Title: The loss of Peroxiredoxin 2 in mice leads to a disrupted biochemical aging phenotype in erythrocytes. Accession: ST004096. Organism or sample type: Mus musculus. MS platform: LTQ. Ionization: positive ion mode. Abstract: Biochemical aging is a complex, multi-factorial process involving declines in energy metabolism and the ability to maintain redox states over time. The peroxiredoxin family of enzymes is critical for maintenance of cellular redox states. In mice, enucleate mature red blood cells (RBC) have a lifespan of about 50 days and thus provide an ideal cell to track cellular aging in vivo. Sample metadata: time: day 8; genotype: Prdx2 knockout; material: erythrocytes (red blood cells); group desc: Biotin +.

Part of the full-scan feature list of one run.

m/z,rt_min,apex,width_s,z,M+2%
144.2,4.87,8.3e3,16,-,-
734.1,4.87,6.4e4,1,-,-
858.3,4.87,3.5e4,2,-,-
603.9,4.87,3.4e4,3,-,-
709.7,4.87,3.3e4,2,-,-
851.5,4.87,2.4e4,2,-,-
615.1,4.87,2.3e4,2,-,-
459.3,4.87,2.3e4,2,-,-
455.2,4.87,1.5e4,2,-,-
483.6,4.87,9.8e3,6,-,-
877.1,4.87,8.3e3,2,-,-
125.2,4.87,7.5e3,8,-,-
638.0,4.88,6.2e4,2,-,-
644.3,4.88,4.7e4,2,-,-
498.3,4.88,3.7e4,2,-,-
620.1,4.88,3.3e4,3,-,-
747.6,4.88,2.7e4,1,-,-
567.1,4.88,2.0e4,3,-,-
317.4,4.88,1.1e4,3,-,-
502.4,4.88,1.1e4,3,-,-
650.0,4.89,4.9e4,2,-,-
230.2,4.89,3.8e4,13,-,-
542.3,4.89,2.4e4,2,-,-
580.2,4.89,2.3e4,2,-,-
535.3,4.89,8.3e3,8,-,-
194.2,4.89,2.4e4,6,-,-
670.9,4.89,1.4e4,4,-,-
433.2,4.89,9.3e3,6,-,-
423.2,4.90,2.6e4,3,-,-
446.3,4.90,2.0e4,4,-,-
432.2,4.90,1.7e4,2,-,-
343.2,4.91,4.3e4,3,-,-
410.2,4.91,3.0e4,3,-,-
403.4,4.91,2.8e4,3,-,-
838.1,4.91,1.1e4,2,-,-
472.3,4.91,9.8e3,6,-,-
351.1,4.91,8.8e3,2,-,-
218.1,4.92,6.6e4,2,-,-
284.2,4.92,3.3e4,3,-,-
657.1,4.92,1.5e4,2,-,-
679.5,4.92,9.8e3,6,-,-
298.2,4.92,3.7e4,5,-,-
262.1,4.92,2.4e4,4,-,-
746.5,4.92,1.4e4,2,-,-
122.2,4.92,7.7e3,5,-,-
304.3,4.93,6.7e4,2,-,-
261.2,4.93,2.6e4,3,-,-
663.7,4.93,1.4e4,2,-,-
623.7,4.93,1.4e4,5,-,-
683.5,4.93,8.2e3,3,-,-
633.4,4.93,7.8e3,7,-,-
498.2,4.94,6.0e4,3,1,-
148.4,4.94,2.8e4,5,-,-
691.2,4.94,1.5e4,4,-,-
341.3,4.94,1.3e4,13,-,-
481.1,4.94,9.9e3,7,-,-
736.1,4.94,9.2e3,7,-,-
591.4,4.94,5.0e4,2,1,17
586.2,4.94,4.7e4,3,-,-
503.4,4.94,4.7e4,3,-,-
337.2,4.94,4.3e4,2,-,-
331.1,4.94,4.1e4,3,-,-
792.6,4.94,1.0e4,4,-,-
524.4,4.94,9.8e3,9,-,-
374.2,4.94,9.0e3,5,-,-
526.3,4.94,8.7e3,4,-,-
356.1,4.95,6.9e4,2,1,-
399.2,4.95,6.4e4,2,-,-
630.3,4.95,3.1e4,3,1,-
402.4,4.95,2.9e4,3,-,-
361.2,4.95,2.5e4,3,-,-
408.4,4.95,2.3e4,5,-,-
339.2,4.95,2.3e4,9,-,-
386.2,4.95,2.0e4,7,-,-
525.1,4.95,1.5e4,3,-,-
433.4,4.95,1.5e4,3,-,-
464.2,4.95,1.1e4,3,-,-
437.2,4.95,8.6e3,6,-,-
948.0,4.95,8.4e3,3,-,-
140.2,4.95,7.4e3,11,-,-
518.2,4.96,2.5e4,2,-,-
444.2,4.96,1.8e4,2,-,-
519.2,4.96,1.7e4,4,-,-
473.4,4.96,1.4e4,2,-,-
636.5,4.96,1.3e4,6,-,-
373.5,4.96,1.2e4,5,-,-
462.2,4.96,1.0e4,8,-,-
838.4,4.96,9.6e3,4,-,-
677.9,4.96,9.0e3,2,-,-
859.4,4.96,8.6e3,4,-,-
675.2,4.96,8.1e3,4,-,-
981.8,4.96,7.8e3,4,-,-
268.2,4.96,6.7e4,2,-,-
352.3,4.96,5.5e4,2,-,-
330.1,4.96,5.3e4,3,-,-
389.1,4.96,4.3e4,2,-,-
353.4,4.96,3.3e4,4,-,-
350.2,4.96,3.2e4,4,-,-
351.3,4.96,2.7e4,2,-,-
388.2,4.96,2.7e4,6,-,-
